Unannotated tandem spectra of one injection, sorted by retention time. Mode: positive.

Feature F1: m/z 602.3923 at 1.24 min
184.0728 12
526.3259 6
544.3394 100
602.3886 12

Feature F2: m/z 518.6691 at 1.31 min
104.1067 24
184.0767 100
438.3817 60
459.2444 86
494.3210 64
500.3091 39
501.2691 39
501.2833 26

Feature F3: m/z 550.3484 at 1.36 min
104.1065 4
119.0841 4
161.0160 1
367.2813 2
447.2449 2
449.1516 2
477.2103 5
491.2719 35
515.2766 1
533.2559 10
550.3453 100

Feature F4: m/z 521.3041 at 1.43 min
86.0971 5
104.1075 26
105.1101 7
124.9995 7
184.0732 100
185.0761 30
338.2769 4
503.3339 50
519.6776 4

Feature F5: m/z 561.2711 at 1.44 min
165.0257 23
339.0352 8
395.1040 37
442.2645 12
451.1681 100
451.2001 9
457.1525 3
501.3466 16
543.3337 20

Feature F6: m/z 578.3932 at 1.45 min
104.1076 3
184.0737 12
395.0989 3
451.1666 17
459.2504 9
502.3313 9
518.3220 37
520.3394 100
561.2737 14
578.3860 11

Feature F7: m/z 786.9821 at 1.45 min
104.1044 2
104.1094 1
184.0723 10
240.1003 1
313.2863 2
518.3283 1
539.3121 5
558.3406 3
768.4493 1
784.4394 3
786.9764 100

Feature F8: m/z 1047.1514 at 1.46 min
104.1061 3
104.1323 1
184.0740 1
443.2683 1
496.3423 10
518.3246 3
518.3428 2
520.3392 2
520.3650 2
527.3109 1
534.3051 3
775.4763 1
954.2686 1
1015.6555 6
1015.6750 3
1043.7377 2
1047.1459 100

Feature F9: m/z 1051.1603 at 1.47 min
104.1035 9
184.0761 4
459.2521 7
496.3329 26
497.3539 5
502.3457 5
508.3325 5
518.3245 23
520.3401 2
763.4769 8
764.0151 8
950.2117 12
992.6495 6
992.7043 43
1014.6116 6
1014.6678 10
1037.6481 3
1051.1580 100

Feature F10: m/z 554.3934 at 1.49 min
184.0737 38
478.3296 4
496.3405 100
554.3918 12

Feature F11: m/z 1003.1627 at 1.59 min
104.1085 1
184.0726 2
459.2529 1
478.3200 1
478.3390 1
496.3390 7
497.3363 2
510.3590 1
518.3207 4
519.3181 2
598.2816 1
755.4865 1
991.6757 18
992.6762 13
999.9191 1
999.9424 1
1003.1575 100

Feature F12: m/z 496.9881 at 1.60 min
86.0981 7
104.1084 26
105.1115 5
125.0002 11
184.0736 100
185.0766 22
258.1106 3
313.2742 5
314.2782 5
478.3310 20
479.3347 30

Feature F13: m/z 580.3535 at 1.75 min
184.0736 14
504.3446 7
522.3560 100
580.3613 5

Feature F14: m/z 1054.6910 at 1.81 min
104.1067 1
485.2598 1
504.3486 1
522.3568 11
523.3708 1
533.3392 1
536.3718 1
544.3364 2
545.3378 1
794.0174 1
1043.7010 9
1044.7118 1
1051.2634 1
1054.6896 100

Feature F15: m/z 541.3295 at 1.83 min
104.1075 10
162.9461 1
184.0715 2
236.9876 1
240.0990 2
321.2141 3
339.2897 3
441.2154 1
445.2061 1
445.2660 1
457.2076 5
475.2118 2
501.2332 2
502.7854 1
504.2808 3
504.3430 17
511.7910 6
541.3300 100

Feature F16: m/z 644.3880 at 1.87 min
184.0746 1
303.2227 2
304.2193 2
313.2767 1
322.2282 1
441.2456 1
459.2740 1
461.3246 20
461.3531 2
584.2844 2
584.3183 1
584.4571 5
585.2786 6
585.3145 18
602.4611 1
608.3489 1
642.3383 1
644.3864 100

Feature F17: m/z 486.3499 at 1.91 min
131.0091 3
383.2693 5
391.3212 2
423.2561 4
426.2652 3
427.2779 53
469.2688 4
486.3557 100

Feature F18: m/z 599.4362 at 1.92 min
319.1946 100
337.2043 25
512.3658 4
526.2870 5
599.4343 64

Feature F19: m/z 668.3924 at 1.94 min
184.0725 7
219.1729 3
485.3222 16
492.2809 5
521.1558 3
577.2104 8
595.2250 5
595.2582 10
608.3274 100
609.3170 27
633.2764 13
650.4148 4
651.2852 84
651.3258 29
668.3907 99

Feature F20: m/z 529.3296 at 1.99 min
104.1077 9
162.9483 2
178.1193 2
184.0760 3
316.9510 2
327.2922 3
329.2060 4
330.2131 3
433.1988 2
445.1990 3
470.2752 2
489.2460 1
492.2680 2
492.3448 13
499.7940 6
510.3662 2
512.4136 2
529.3296 100

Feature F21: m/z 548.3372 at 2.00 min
86.0972 4
104.1075 26
119.0852 4
124.9996 4
184.0733 100
258.1103 3
365.3059 4
489.2384 6
530.3611 49
531.2741 11
546.6157 5

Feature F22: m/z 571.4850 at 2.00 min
89.0602 21
90.0638 3
133.0859 33
134.0891 9
177.1118 19
178.1151 8
221.1387 5
283.1751 4
327.2029 4
328.2055 4
371.2281 83
372.2323 100
512.2844 17
554.4342 25

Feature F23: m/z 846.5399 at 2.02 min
184.0728 9
316.2839 2
457.2882 4
516.3633 68
784.5541 3
792.5129 4
810.5234 7
828.5426 30
846.5469 100

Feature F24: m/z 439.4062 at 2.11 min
89.0604 23
90.0642 5
133.0853 30
134.0888 12
151.0983 3
177.1127 7
178.1154 4
195.1227 4
239.1489 100
240.1519 88
319.1910 5
422.3570 70

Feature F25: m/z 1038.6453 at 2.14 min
508.3754 100
531.2726 7
532.2767 15
533.2811 13
548.2994 3
549.3037 6
550.3074 6
1038.6454 16

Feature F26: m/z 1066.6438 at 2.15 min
536.3702 100
1066.6299 13

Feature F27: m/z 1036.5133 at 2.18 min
119.0860 3
397.2000 7
531.2747 100
546.3480 3
548.2997 42
1036.4995 20

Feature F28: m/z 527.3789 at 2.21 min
124.9993 1
127.0028 1
184.0727 27
185.0762 18
186.0775 18
187.0812 4
454.1265 2
507.3663 1
509.3676 4
510.1923 6
525.6879 1
527.3794 100

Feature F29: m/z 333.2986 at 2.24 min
89.0620 5
133.0823 12
151.0956 100
155.0864 25
184.0654 28
297.2426 9
323.2274 37
324.2235 46

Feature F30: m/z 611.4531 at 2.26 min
184.0727 31
295.1953 51
313.2051 23
355.2163 8
373.2227 5
506.3593 4
524.3692 100
551.4339 52
569.4384 6
611.4515 10

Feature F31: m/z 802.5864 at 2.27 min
487.2771 13
546.3548 100
802.5801 38

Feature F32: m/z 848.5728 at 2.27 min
184.0727 12
487.2834 2
546.3491 2
634.4072 6
644.4288 1
712.4373 1
712.4630 4
730.4457 3
786.5568 1
788.4788 3
794.5261 3
812.5042 2
812.5471 11
830.5480 37
845.8442 1
848.5637 100

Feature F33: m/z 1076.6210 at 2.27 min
487.2785 7
546.3528 100
819.5620 8
820.5707 11
1076.6234 32

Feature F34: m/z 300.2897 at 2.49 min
57.0682 2
91.0571 1
114.9619 2
130.9314 4
133.0860 2
187.0029 4
187.9914 3
222.7958 2
222.9012 4
227.1784 6
249.9571 3
265.2077 10
283.1831 4
283.2675 11
300.2934 100

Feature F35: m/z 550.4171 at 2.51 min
86.0972 4
104.1077 27
124.9997 6
184.0731 100
258.1100 3
367.3202 6
473.3038 3
532.3762 61
548.6241 6

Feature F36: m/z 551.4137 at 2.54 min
86.0966 4
104.1075 24
105.1107 5
124.9998 5
184.0734 100
185.0760 25
258.1104 3
368.3228 4
474.3032 4
533.3784 60
549.6226 4

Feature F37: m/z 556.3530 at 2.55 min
104.1072 14
161.0149 4
184.0715 5
240.0980 3
341.3045 5
357.0596 4
367.3264 8
371.2193 8
433.1554 9
453.2940 5
485.2231 6
497.3204 72
506.3624 4
506.3863 3
521.3407 6
526.8162 11
532.3629 6
556.3552 100

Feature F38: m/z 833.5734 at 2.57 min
184.0729 10
337.0268 4
393.0875 8
413.0551 2
469.1190 6
525.1787 15
581.2394 22
637.3002 18
638.3243 3
659.2969 4
735.2883 2
773.2210 2
774.4844 2
797.5391 2
803.4064 3
815.4628 2
815.5627 28
833.5669 100

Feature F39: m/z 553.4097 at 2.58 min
104.1073 2
105.1108 1
124.9991 1
184.0735 11
185.0756 4
370.3525 1
419.1867 1
535.3915 6
551.6577 1
553.4028 100

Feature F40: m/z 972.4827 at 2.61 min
525.1810 4
581.2428 21
637.3041 100
638.3137 11
654.3312 41
655.3344 3
972.4819 18

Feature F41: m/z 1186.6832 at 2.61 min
531.2728 30
532.2784 47
533.2798 27
548.3004 3
549.3041 5
550.3859 100
581.2421 5
637.3077 10
638.3102 4
1186.6846 16

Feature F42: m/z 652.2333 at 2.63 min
184.0727 64
185.0755 7
186.0727 4
496.3361 5
579.2288 24
635.2889 100
637.2899 6

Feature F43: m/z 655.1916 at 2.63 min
337.0246 5
393.0867 5
394.0905 4
470.1221 3
525.1807 10
526.1838 14
581.2424 25
582.2451 36
636.2612 4
637.3043 36
638.3065 100
639.3658 6
639.9617 7
640.1580 4

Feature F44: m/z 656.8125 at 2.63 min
526.1827 6
527.1856 12
582.2459 14
583.2488 49
584.2517 3
637.3044 4
638.3074 4
639.3113 100
640.3159 10

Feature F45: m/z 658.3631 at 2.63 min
528.1859 4
529.1929 5
583.2463 3
584.2518 11
585.2548 29
640.3148 5
641.3159 100

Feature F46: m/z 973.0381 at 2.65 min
525.1804 5
581.2418 23
582.2467 12
637.3031 100
638.3080 67
639.3152 6
654.3301 38
655.3350 26

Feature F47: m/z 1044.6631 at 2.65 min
195.1225 8
391.2826 6
391.3410 20
408.3675 39
581.2411 11
637.3043 100
654.3293 42
974.9290 9
975.4340 3
984.5239 3
1044.6740 4

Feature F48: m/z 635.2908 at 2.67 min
184.0728 81
185.0759 9
633.4003 4
635.2909 100

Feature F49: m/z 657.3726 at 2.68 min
527.1840 4
528.1852 7
583.2466 12
584.2501 32
639.3091 5
640.3125 100

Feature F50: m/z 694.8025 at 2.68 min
59.0618 9
184.0728 5
525.1776 9
579.5358 20
581.2416 43
637.3040 100
638.3046 5
656.2780 27
665.2855 11
686.2880 41
694.8023 73

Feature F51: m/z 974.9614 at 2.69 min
581.2416 16
582.2459 11
583.2483 8
584.2475 4
637.3034 100
638.3071 69
639.3102 58
640.3129 30
641.3161 9
654.3295 22
655.3336 17
656.3369 14
657.3389 8
659.2849 46
966.4469 3
974.9662 70

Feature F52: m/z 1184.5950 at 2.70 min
397.2006 5
531.2733 100
548.2986 11
637.3048 14
654.3299 6
1184.5996 47

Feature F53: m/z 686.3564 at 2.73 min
369.1815 5
557.2040 4
613.2687 15
669.3291 100
686.3587 17

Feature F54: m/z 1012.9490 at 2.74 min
376.3164 16
581.2346 5
637.3060 28
638.2977 4
654.3340 9
659.2806 3
735.2701 3
893.2576 11
974.4304 100
974.9299 32
1012.9534 32

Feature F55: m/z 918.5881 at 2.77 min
184.0740 5
282.2783 6
525.1841 5
531.2770 3
581.2405 26
637.3033 100
900.5735 11

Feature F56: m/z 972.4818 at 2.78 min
581.2429 12
637.3051 100
638.3095 4
654.3309 26
972.4837 26

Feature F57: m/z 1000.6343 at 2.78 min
151.0966 29
347.3168 51
364.3434 100
470.2876 4
637.3098 12
654.3293 3
654.3491 4
938.5327 3
940.5445 5
1000.6302 71

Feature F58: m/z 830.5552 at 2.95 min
184.0732 14
496.3362 1
620.3956 1
794.5305 6
812.5392 26
830.5520 100

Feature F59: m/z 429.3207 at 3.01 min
59.0629 5
127.0408 9
145.0500 5
184.0727 17
267.2646 6
285.2857 13
309.1429 14
327.2301 52
345.2330 15
345.2555 13
369.2043 15
383.3375 30
411.2447 4
411.3122 32
429.3196 100

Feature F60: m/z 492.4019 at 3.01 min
100.1160 6
102.1281 100
184.0727 7
251.0460 24
307.1112 47
320.3322 6
338.3374 5
363.1505 5
363.1742 74
369.0186 5
397.2864 14
419.2325 66
433.2887 7
457.3197 6
457.3333 6
474.3224 13
475.2970 80
492.4013 57

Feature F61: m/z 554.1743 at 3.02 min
207.0290 7
223.0632 32
225.0428 5
266.9972 12
281.0510 20
285.0082 5
297.0815 10
341.0197 3
355.0705 73
371.1015 100
420.1917 8
445.1237 3
519.1413 8
537.1459 13
554.1750 21

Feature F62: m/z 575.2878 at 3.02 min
143.1418 4
271.2031 10
279.1111 6
321.0345 10
335.1767 6
377.0883 17
433.1533 100
516.3170 4

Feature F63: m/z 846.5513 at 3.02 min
184.0721 13
531.2883 1
553.2480 1
634.4076 2
646.4029 2
663.4962 1
672.4152 1
690.4380 1
702.4324 2
728.4399 1
784.5460 1
784.5739 1
786.4703 1
792.5116 2
810.5222 4
812.5428 1
828.5367 14
846.5467 100

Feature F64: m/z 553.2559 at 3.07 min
184.0724 10
185.0759 2
419.1853 4
535.3911 2
553.2544 100

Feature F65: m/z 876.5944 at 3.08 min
184.0722 11
662.4369 7
672.4650 1
693.4695 2
740.4812 7
758.4805 1
758.5114 1
817.4432 2
817.4677 2
822.5630 2
840.5694 8
858.5760 27
873.7700 1
876.5922 100

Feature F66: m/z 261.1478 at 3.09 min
98.9764 100
99.9783 37
140.0029 18
141.0045 27
159.0349 26
159.9977 29
160.0311 12
177.0427 3
201.0626 30
226.1839 7
233.1532 4
244.1897 4

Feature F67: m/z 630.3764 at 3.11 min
100.1135 20
119.0828 10
339.1739 17
355.0669 20
357.0637 23
367.3390 19
367.3592 9
371.1069 7
373.1078 13
447.1186 19
506.3549 44
531.2766 25
531.3044 7
570.3212 18
595.4186 15
613.3425 28
613.4116 11
630.3847 100

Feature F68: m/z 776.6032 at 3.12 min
113.1292 10
149.0212 22
184.0731 66
244.1897 7
337.2804 10
386.3250 12
391.2830 59
634.3871 23
716.4203 6
717.4323 8
718.4776 8
741.5023 10
741.5168 6
758.4800 11
758.5315 100
759.4750 6
774.0344 9
776.5998 19

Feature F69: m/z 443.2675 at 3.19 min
309.2084 35
323.2267 100
327.2217 17
341.2359 45
359.2484 4
383.2456 32
401.2578 7
443.2680 52

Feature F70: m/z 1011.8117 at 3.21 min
309.2092 4
635.4926 3
653.5016 3
667.5165 97
685.5259 4
727.5391 14
951.7863 4
1011.8109 100

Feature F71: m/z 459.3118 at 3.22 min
137.0973 16
167.1048 11
193.1593 15
195.1362 24
196.1447 15
219.1393 30
220.1410 16
367.2222 30
367.2340 12
371.1668 31
385.2345 63
386.2474 17
399.2446 30
399.2964 17
441.3079 27
442.3060 100
442.3836 18
459.3071 32

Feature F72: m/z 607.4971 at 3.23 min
184.0757 5
219.1687 4
323.2263 78
341.2376 44
359.2451 10
369.3419 3
391.1764 4
435.2437 7
435.2629 6
435.7673 3
464.7745 6
478.3307 24
479.3377 11
507.3581 3
589.3478 4
607.4954 100

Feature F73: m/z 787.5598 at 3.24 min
184.0741 3
309.2072 10
327.2216 5
383.2498 6
401.2592 4
443.2690 65
461.2740 3
607.5046 3
635.4846 6
653.4980 8
667.5175 26
685.5209 2
727.5344 26
769.5153 4
787.5509 100

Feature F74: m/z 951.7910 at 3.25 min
309.2094 3
607.4996 11
667.5159 100
891.7593 11
951.7914 21

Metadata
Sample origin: Rattus norvegicus
Genotype: low capacity runner
Time: 52 weeks of diet
Feeding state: Fast
Method: reversed phase LC-QTOF
Treatment: ad libitum feeding
Material: plasma
Data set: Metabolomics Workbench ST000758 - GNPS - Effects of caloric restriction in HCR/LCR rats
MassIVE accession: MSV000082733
